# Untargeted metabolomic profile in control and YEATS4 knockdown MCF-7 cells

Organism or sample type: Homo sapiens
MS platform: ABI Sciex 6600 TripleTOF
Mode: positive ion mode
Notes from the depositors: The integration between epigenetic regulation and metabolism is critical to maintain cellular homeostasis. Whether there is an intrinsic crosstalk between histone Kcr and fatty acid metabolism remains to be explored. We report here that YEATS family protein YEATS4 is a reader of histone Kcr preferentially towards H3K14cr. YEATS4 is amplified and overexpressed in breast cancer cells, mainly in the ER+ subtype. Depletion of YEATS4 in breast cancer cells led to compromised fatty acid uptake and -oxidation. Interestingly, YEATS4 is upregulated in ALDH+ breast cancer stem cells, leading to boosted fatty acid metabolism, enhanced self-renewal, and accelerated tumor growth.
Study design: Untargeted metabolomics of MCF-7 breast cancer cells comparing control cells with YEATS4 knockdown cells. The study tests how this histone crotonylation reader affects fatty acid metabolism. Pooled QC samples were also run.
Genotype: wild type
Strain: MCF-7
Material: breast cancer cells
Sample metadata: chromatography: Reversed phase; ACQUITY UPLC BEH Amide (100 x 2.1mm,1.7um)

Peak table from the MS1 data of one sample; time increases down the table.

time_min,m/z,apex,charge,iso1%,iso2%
0.62,914.628,2.4e3,-,-,-
0.62,293.235,2.2e3,-,-,-
0.62,919.588,2.2e3,-,-,-
0.62,916.573,2.1e3,1,61,-
0.62,373.289,1.8e3,-,-,-
0.62,918.586,1.7e3,-,-,-
0.62,456.290,1.7e3,-,-,-
0.62,995.576,1.4e3,-,-,-
0.62,440.297,1.4e3,-,-,-
0.62,271.252,1.2e3,-,-,-
0.63,122.099,9.0e3,-,-,-
0.63,367.335,6.9e3,-,-,-
0.63,353.318,5.9e3,-,-,-
0.63,841.533,5.0e3,1,69,-
0.63,351.301,4.1e3,-,-,-
0.63,938.558,2.9e3,-,-,-
0.63,834.556,2.7e3,-,-,-
0.63,483.271,2.2e3,-,-,-
0.63,349.286,1.9e3,-,-,-
0.63,500.397,1.7e3,-,-,-
0.63,664.479,1.5e3,-,-,-
0.64,878.589,9.7e3,1,63,-
0.64,649.546,7.1e3,1,53,-
0.64,894.581,6.0e3,1,46,-
0.64,592.453,5.9e3,-,-,-
0.64,876.575,5.5e3,1,67,-
0.64,825.541,3.6e3,1,74,-
0.64,807.550,3.5e3,1,55,50
0.64,957.627,2.1e3,-,-,-
0.64,789.541,1.7e3,-,-,-
0.64,127.115,1.6e3,-,-,-
0.64,265.262,1.2e3,-,-,-
0.65,227.172,1.2e4,-,-,-
0.65,831.532,1.1e4,1,60,29
0.65,155.111,1.0e4,-,-,-
0.65,172.140,9.8e3,-,-,-
0.65,209.160,9.2e3,-,-,-
0.65,109.104,8.6e3,-,-,-
0.65,777.537,7.9e3,-,-,-
0.65,251.194,7.3e3,-,-,-
0.65,797.562,7.3e3,1,47,-
0.65,801.540,5.7e3,1,59,-
0.65,327.302,4.8e3,-,-,-
0.65,813.582,4.7e3,1,77,-
0.65,309.253,3.7e3,-,-,-
0.65,779.550,2.5e3,1,57,-
0.65,350.318,2.1e3,-,-,-
0.65,830.578,1.3e3,-,-,-
0.65,191.150,1.3e3,-,-,-
0.66,747.548,9.6e3,1,45,-
0.66,160.081,7.9e3,-,-,-
0.66,769.534,6.8e3,-,-,-
0.66,628.522,6.6e3,-,-,-
0.66,283.237,6.5e3,-,-,-
0.66,817.530,5.8e3,1,55,-
0.66,757.512,4.8e3,-,-,-
0.66,773.562,4.2e3,-,-,-
0.66,767.514,3.9e3,1,60,-
0.66,762.555,3.5e3,1,47,-
0.66,759.529,2.9e3,-,-,-
0.66,788.573,2.6e3,-,-,-
0.66,184.067,2.3e3,-,-,-
0.66,783.529,2.2e3,-,-,-
0.66,761.542,2.1e3,-,-,-
0.66,751.521,1.7e3,-,-,-
0.66,772.550,1.6e3,-,-,-
0.66,781.567,1.2e3,-,-,-
0.66,151.116,1.2e3,-,-,-
0.67,274.284,1.0e4,-,-,-
0.67,485.378,8.9e3,1,30,-
0.67,711.527,4.0e3,1,60,-
0.67,620.459,3.9e3,-,-,-
0.67,729.532,3.7e3,1,49,-
0.67,719.515,3.7e3,-,-,-
0.67,383.273,2.7e3,-,-,-
0.67,739.552,2.6e3,-,-,-
0.67,741.497,2.5e3,-,-,-
0.67,323.270,1.9e3,-,-,-
0.67,735.529,1.4e3,-,-,-
0.67,144.085,1.4e3,-,-,-
0.67,713.542,1.3e3,-,-,-
0.68,658.534,1.1e4,-,-,-
0.68,362.282,9.6e3,-,-,-
0.68,402.277,4.3e3,-,-,-
0.68,423.376,2.8e3,-,-,-
0.68,673.555,2.6e3,-,-,-
0.68,709.510,1.5e3,-,-,-
0.68,379.278,1.2e3,-,-,-
0.68,756.553,1.2e3,-,-,-
0.69,130.068,1.2e4,1,12,-
0.69,643.434,1.0e4,-,-,-
0.69,199.153,9.6e3,-,-,-
0.69,354.290,5.0e3,-,-,-
0.69,360.267,4.9e3,-,-,-
0.69,132.048,4.7e3,-,-,-
0.69,163.153,4.2e3,-,-,-
0.69,353.060,4.0e3,-,-,-
0.69,428.330,3.3e3,-,-,-
0.69,308.306,2.6e3,-,-,-
0.69,685.236,2.4e3,-,-,-
0.69,352.332,2.2e3,-,-,-
0.69,327.019,1.9e3,-,-,-
0.69,677.575,1.5e3,-,-,-
0.69,687.234,1.4e3,-,-,-
0.69,261.157,1.2e3,-,-,-
0.70,279.169,1.0e4,-,-,-
0.70,298.285,8.3e3,-,-,-
0.70,283.126,6.7e3,-,-,-
0.70,183.097,5.6e3,-,-,-
0.70,167.040,4.6e3,-,-,-
0.70,157.080,3.7e3,-,-,-
0.70,664.489,3.6e3,-,-,-
0.70,250.996,3.5e3,-,-,-
0.70,391.298,3.5e3,-,-,-
0.70,119.038,2.4e3,-,-,-
0.70,135.084,1.8e3,-,-,-
0.70,531.429,1.4e3,-,-,-
0.70,390.254,1.2e3,-,-,-
0.70,399.259,1.2e3,-,-,-
0.70,629.415,1.2e3,-,-,-
0.71,203.146,1.2e4,-,-,-
0.71,312.265,1.1e4,-,-,-
0.71,186.118,1.0e4,-,-,-
0.71,403.192,8.2e3,-,-,-
0.71,615.401,4.9e3,-,-,-
0.71,265.013,4.4e3,-,-,-
0.71,695.532,3.9e3,-,-,-
0.71,86.099,3.7e3,-,-,-
0.71,371.329,2.4e3,-,-,-
0.71,420.217,2.1e3,-,-,-
0.71,223.984,1.8e3,-,-,-
0.71,305.170,1.7e3,-,-,-
0.72,180.108,1.1e4,-,-,-
0.72,651.560,1.1e4,1,44,19
0.72,310.214,4.8e3,-,-,-
0.72,191.087,4.3e3,-,-,-
0.72,88.078,4.1e3,-,-,-
0.72,174.085,3.3e3,-,-,-
0.72,91.056,2.8e3,-,-,-
0.72,207.146,2.3e3,-,-,-
0.72,225.156,2.2e3,-,-,-
0.74,597.512,1.2e4,1,39,-
0.74,591.557,7.7e3,-,-,-
0.74,769.530,7.2e3,1,51,-
0.74,627.559,7.2e3,-,-,-
0.74,621.512,5.0e3,-,-,-
0.74,100.078,4.4e3,-,-,-
0.74,595.496,2.8e3,-,-,-
0.74,571.495,2.5e3,-,-,-
0.74,589.384,2.3e3,-,-,-
0.74,629.576,1.5e3,-,-,-
0.75,563.525,1.3e4,-,-,-
0.75,573.508,1.1e4,1,41,-
0.75,810.589,8.7e3,-,-,-
0.75,749.561,8.5e3,1,45,-
0.75,765.575,6.6e3,-,-,-
0.75,416.370,6.4e3,-,-,-
0.75,352.244,5.4e3,-,-,-
0.75,736.542,4.6e3,-,-,-
0.75,146.064,4.5e3,-,-,-
0.75,747.547,4.5e3,-,-,-
0.75,732.576,4.1e3,-,-,-
0.75,721.530,3.8e3,-,-,-
0.75,734.559,1.6e3,-,-,-
0.75,720.517,1.4e3,-,-,-
0.76,208.176,7.9e3,-,-,-
0.76,81.047,4.6e3,-,-,-
0.76,429.317,4.5e3,-,-,-
0.76,237.204,3.4e3,-,-,-
0.76,419.331,2.5e3,-,-,-
0.76,188.078,2.0e3,-,-,-
0.78,132.049,1.2e4,-,-,-
0.78,84.046,6.7e3,-,-,-
0.78,401.357,2.3e3,-,-,-
0.78,142.127,1.9e3,-,-,-
0.78,125.073,1.3e3,-,-,-
0.79,332.329,7.0e3,-,-,-
0.79,134.085,5.6e3,-,-,-
0.79,116.074,3.3e3,-,-,-
0.79,374.377,2.6e3,-,-,-
0.80,855.610,1.1e4,-,-,-
0.80,818.600,9.9e3,1,67,-
0.80,858.632,8.0e3,1,65,-
0.80,848.649,7.8e3,1,42,-
0.80,230.255,6.2e3,-,-,-
0.80,272.269,5.6e3,1,28,-
0.80,890.697,5.5e3,-,-,-
0.80,891.700,5.5e3,-,-,-
0.80,296.266,5.4e3,-,-,-
0.80,889.686,4.8e3,-,-,-
0.80,346.344,4.3e3,-,-,-
0.80,850.663,3.9e3,-,-,-
0.80,936.685,2.7e3,1,79,-
0.80,881.622,2.7e3,-,-,-
0.80,816.620,2.5e3,-,-,-
0.80,879.611,2.5e3,-,-,-
0.80,328.223,2.4e3,-,-,-
0.80,286.282,2.2e3,-,-,-
0.80,939.703,2.1e3,-,-,-
0.80,915.705,2.0e3,1,80,-
0.80,286.117,1.6e3,-,-,-
0.80,941.721,1.2e3,-,-,-
0.81,822.631,1.2e4,1,46,-
0.81,798.627,9.0e3,1,47,-
0.81,813.649,8.6e3,-,-,-
0.81,763.540,7.8e3,-,-,-
0.81,597.510,6.0e3,-,-,-
0.81,261.270,5.2e3,-,-,-
0.81,826.569,3.7e3,-,-,-
0.81,626.544,3.3e3,-,-,-
0.81,827.573,3.3e3,-,-,-
0.81,280.172,3.2e3,-,-,-
0.81,83.012,3.1e3,-,-,-
0.81,825.651,2.8e3,-,-,-
0.81,664.483,1.6e3,-,-,-
0.81,876.587,1.2e3,-,-,-
0.81,118.089,1.2e3,-,-,-
0.82,800.643,4.4e3,1,65,-
0.82,182.098,4.0e3,-,-,-
0.82,750.535,3.5e3,-,-,-
0.82,624.530,2.9e3,-,-,-
0.82,363.343,2.4e3,-,-,-
0.82,595.497,1.6e3,-,-,-
0.82,905.633,1.6e3,-,-,-
0.82,268.114,1.6e3,-,-,-
0.82,218.097,1.6e3,-,-,-
0.82,622.509,1.2e3,-,-,-
0.82,99.058,1.2e3,-,-,-
0.83,770.600,1.2e4,1,54,-
0.83,821.626,5.1e3,-,-,-
0.83,776.550,4.0e3,1,66,-
0.83,716.588,3.8e3,-,-,-
0.83,301.304,3.0e3,-,-,-
0.83,265.120,2.6e3,-,-,-
0.83,539.185,1.7e3,-,-,-
0.83,907.640,1.3e3,-,-,-
0.84,612.206,2.5e3,1,54,49
0.84,712.521,2.2e3,-,-,-
0.84,158.158,1.9e3,-,-,-
0.86,536.186,7.4e3,-,-,-
0.86,89.073,1.2e3,-,-,-
0.89,96.046,3.7e3,-,-,-
0.89,169.139,2.9e3,-,-,-
0.89,122.688,2.5e3,-,-,-
0.89,498.323,1.5e3,1,38,-
0.90,78.035,8.5e3,-,-,-
0.90,105.047,2.9e3,-,-,-
0.90,106.031,2.4e3,-,-,-
0.90,498.329,1.3e3,1,41,-
0.91,610.208,5.1e3,-,-,-
0.91,537.185,4.1e3,-,-,-
0.91,685.226,1.5e3,-,-,-
0.91,302.279,1.2e3,-,-,-
0.92,108.058,6.5e3,-,-,-
0.92,286.322,5.5e3,1,21,-
0.92,419.330,1.4e3,-,-,-
0.92,758.254,1.2e3,-,-,-
0.92,286.320,5.5e3,1,21,-
0.93,195.129,4.5e3,-,-,-
0.93,79.023,3.0e3,-,-,-
0.93,88.078,2.6e3,-,-,-
0.93,250.995,1.4e3,-,-,-
0.94,310.212,2.0e3,-,-,-
0.94,685.230,1.4e3,-,-,-
0.96,515.433,1.2e3,1,36,-
0.97,130.068,8.6e3,-,-,-
0.97,300.301,8.1e3,-,-,-
0.97,218.219,5.3e3,1,17,-
0.98,282.289,1.0e4,1,21,3
0.99,470.401,1.9e3,-,-,-
1.01,280.274,3.0e3,1,23,-
1.02,239.157,4.9e3,1,13,-
1.03,298.284,2.9e3,1,24,-
1.04,316.333,1.8e3,1,21,-
1.05,258.231,7.1e3,1,22,-
1.09,151.101,1.4e3,-,-,-
1.10,243.096,1.8e3,-,-,-
1.10,211.105,1.5e3,-,-,-
1.10,254.256,1.5e3,-,-,-
1.11,256.273,4.3e3,-,-,-
1.12,206.145,4.4e3,-,-,-
1.12,273.450,3.6e3,-,-,-
1.12,230.255,1.3e3,-,-,-
1.13,120.068,4.5e3,-,-,-
1.13,684.229,2.4e3,-,-,-
1.13,391.299,2.4e3,-,-,-
1.13,144.085,2.4e3,-,-,-
1.13,280.173,1.9e3,-,-,-
1.14,763.624,2.7e3,-,-,-
1.14,102.057,2.2e3,-,-,-
1.14,728.313,1.3e3,-,-,-
1.14,756.262,1.2e3,-,-,-
1.15,505.360,1.6e3,1,31,-
1.15,828.596,1.3e3,-,-,-
1.15,730.332,1.3e3,-,-,-
1.16,537.187,3.8e3,-,-,-
1.16,371.332,1.8e3,1,39,-
1.16,260.268,1.6e3,-,-,-
1.16,251.194,1.2e3,-,-,-
1.19,246.251,5.3e3,1,24,-
1.19,327.020,1.7e3,-,-,-
1.19,227.184,1.5e3,-,-,-
1.19,97.042,1.4e3,-,-,-
1.20,70.067,1.2e4,1,5,-
1.20,355.077,6.0e3,1,24,-
1.20,258.169,2.3e3,-,-,-
1.20,394.307,1.7e3,-,-,-
1.20,938.698,1.2e3,-,-,-
1.21,244.273,2.4e3,1,28,-
1.23,880.620,2.0e3,-,-,-
1.24,909.659,2.3e3,-,-,-
1.26,603.558,2.3e3,1,45,-
1.26,170.076,2.2e3,-,-,-
1.26,829.589,1.6e3,-,-,-
1.26,801.571,1.4e3,-,-,-
1.29,576.533,1.5e3,-,-,-
1.29,419.331,1.2e3,-,-,-
1.30,913.688,1.6e3,-,-,-
1.30,115.053,1.3e3,-,-,-
1.31,577.541,4.8e3,1,45,11
1.31,300.212,2.2e3,-,-,-
1.32,283.185,4.0e3,1,17,-
1.32,285.109,2.3e3,-,-,-
1.32,371.330,2.0e3,-,-,-
1.32,359.149,1.5e3,-,-,-
1.32,385.288,1.4e3,-,-,-
1.32,853.595,1.2e3,-,-,-
1.33,575.526,3.5e3,1,45,-
1.33,163.127,2.3e3,-,-,-
1.33,549.508,2.0e3,-,-,-
1.33,276.288,1.4e3,-,-,-
1.34,280.173,1.9e3,-,-,-
1.34,281.116,1.6e3,-,-,-
1.35,218.219,1.7e3,-,-,-
1.36,272.305,1.9e3,-,-,-
1.36,663.481,1.6e3,-,-,-
1.36,550.513,1.5e3,-,-,-
1.40,885.656,6.9e3,-,-,-
1.40,211.115,2.5e3,-,-,-
1.40,842.602,2.1e3,-,-,-
1.43,859.638,1.8e3,-,-,-
1.44,883.641,2.7e3,-,-,-
1.44,314.103,2.6e3,1,25,-
1.44,327.213,2.1e3,-,-,-
1.44,889.686,1.3e3,-,-,-
1.45,86.062,1.5e3,-,-,-
1.45,843.607,1.2e3,1,77,-
1.46,147.083,2.8e3,-,-,-
1.46,102.058,1.5e3,-,-,-
1.48,344.241,4.4e3,1,19,-
1.48,147.080,3.1e3,-,-,-
1.48,309.149,2.5e3,-,-,-
1.48,158.065,2.0e3,-,-,-
1.49,890.699,2.5e3,-,-,-
1.50,244.272,1.2e4,1,17,-
1.51,250.104,3.4e3,-,-,-
1.52,860.652,1.0e4,1,66,-
1.52,82.055,1.9e3,-,-,-
1.53,830.603,1.0e4,1,58,-
1.53,818.604,4.4e3,1,53,-
1.53,828.585,3.6e3,1,62,-
1.53,888.683,2.4e3,-,-,-
1.53,385.289,1.7e3,-,-,-
1.53,815.669,1.6e3,-,-,-
1.53,327.020,1.5e3,-,-,-
1.53,849.655,1.5e3,-,-,-
1.53,840.588,1.5e3,1,52,-
1.53,846.635,1.3e3,-,-,-
1.54,250.102,3.5e3,-,-,-
1.54,891.703,1.5e3,-,-,-
1.54,850.665,1.4e3,1,62,-
1.54,288.209,1.3e3,1,25,-
1.55,153.070,1.2e4,1,11,3
1.55,820.619,5.6e3,-,-,-
1.56,822.633,5.4e3,1,51,-
1.56,107.063,4.5e3,-,-,-
1.56,135.059,4.2e3,-,-,-
1.56,389.273,1.2e3,1,38,-
1.57,791.573,7.5e3,-,-,-
1.57,848.650,2.7e3,-,-,-
1.57,258.169,2.7e3,-,-,-
1.57,677.520,2.2e3,-,-,-
1.57,557.308,1.4e3,-,-,-
1.58,838.659,5.3e3,-,-,-
1.58,821.621,3.2e3,-,-,-
1.58,99.058,1.3e3,-,-,-
1.59,388.269,5.0e3,-,-,-
1.59,865.683,2.5e3,-,-,-
1.59,298.358,2.2e3,-,-,-
1.59,824.641,1.6e3,-,-,-
1.59,649.545,1.5e3,-,-,-
1.60,826.570,1.5e3,1,55,-
1.61,796.616,1.0e4,1,45,-
1.61,625.543,3.8e3,1,50,24
1.61,282.289,3.2e3,-,-,-
1.61,300.300,2.3e3,1,33,-
1.61,839.664,2.0e3,-,-,-
1.62,84.046,3.7e3,-,-,-
1.62,829.602,1.9e3,-,-,-
1.64,161.097,6.0e3,1,9,-
